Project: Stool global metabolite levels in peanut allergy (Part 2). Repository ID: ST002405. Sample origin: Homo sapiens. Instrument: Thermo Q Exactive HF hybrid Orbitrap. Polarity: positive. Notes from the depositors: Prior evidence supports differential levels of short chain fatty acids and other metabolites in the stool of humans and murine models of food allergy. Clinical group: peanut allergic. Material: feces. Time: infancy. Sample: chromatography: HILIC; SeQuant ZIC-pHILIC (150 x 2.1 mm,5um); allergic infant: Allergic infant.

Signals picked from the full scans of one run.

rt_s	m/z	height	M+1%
760	170.012	3.2e5	-
760	191.098	1.9e5	16
760	146.118	1.2e5	-
761	228.062	1.3e5	-
762	206.066	1.6e5	-
764	88.076	2.9e5	-
765	303.176	1.2e5	-
766	242.185	1.8e5	-
767	230.078	4.8e5	7
767	248.161	1.6e5	-
769	273.138	2.5e5	-
769	235.093	1.8e5	10
769	244.094	1.6e5	-
769	263.161	1.2e5	-
770	275.171	7.6e5	6
770	244.141	1.9e5	-
770	74.061	1.8e5	-
771	275.172	6.3e5	7
771	117.091	1.8e5	-
771	373.189	1.5e5	24
774	145.134	4.6e5	-
774	241.032	2.5e5	-
774	163.133	1.3e5	-
775	105.074	5.5e5	-
775	245.078	2.7e5	-
775	106.087	2.4e5	-
775	259.093	1.9e5	-
775	241.030	1.9e5	-
779	373.170	2.8e5	13
781	192.087	3.3e5	-
782	262.151	3.7e5	-
783	210.098	3.1e5	6
783	315.166	2.9e5	9
783	289.163	1.7e5	-
783	146.082	1.6e5	-
785	523.204	1.3e5	-
786	315.167	2.2e5	16
786	289.161	1.9e5	-
787	301.151	5.4e5	6
787	72.082	1.8e5	-
787	248.125	1.6e5	-
787	248.123	1.5e5	-
787	528.163	1.5e5	-
787	289.152	1.3e5	-
789	218.150	3.7e5	6
789	261.156	3.0e5	9
789	214.091	1.7e5	-
789	146.981	1.7e5	-
789	318.179	1.3e5	-
790	171.113	4.1e5	-
790	318.175	1.4e5	-
792	265.140	1.9e5	12
792	265.138	1.6e5	14
792	319.112	1.3e5	22
793	213.099	3.3e5	7
793	290.147	1.4e5	-
793	319.115	1.3e5	21
794	258.146	1.3e5	15
797	242.186	4.4e5	9
797	234.078	2.1e5	-
797	262.141	1.6e5	11
797	136.076	1.2e5	-
798	329.157	4.7e5	8
799	511.161	2.2e5	20
799	116.107	2.2e5	-
799	304.163	2.0e5	14
799	244.166	1.4e5	-
800	511.166	2.4e5	18
800	304.160	2.0e5	14
800	148.061	1.3e5	-
800	205.605	1.3e5	-
801	191.067	2.4e5	-
801	347.107	1.7e5	-
801	219.134	1.2e5	-
804	234.076	2.5e5	9
804	214.610	1.2e5	28
805	128.107	8.2e5	3
805	242.186	3.9e5	-
805	286.150	2.5e5	10
805	345.178	1.9e5	16
806	205.082	8.2e5	3
806	487.213	1.6e5	24
808	345.175	2.0e5	15
808	286.152	1.9e5	13
808	347.110	1.6e5	21
808	487.217	1.2e5	32
809	219.134	7.3e5	4
809	244.130	1.7e5	11
809	203.053	1.5e5	-
810	244.128	1.6e5	11
810	122.073	1.3e5	-
811	276.155	6.7e5	7
811	301.152	1.4e5	15
811	128.954	1.4e5	-
811	214.091	1.2e5	-
813	144.982	5.2e5	-
813	242.187	2.1e5	-
814	118.065	1.5e5	-
814	122.121	1.4e5	-
815	337.172	8.0e5	-
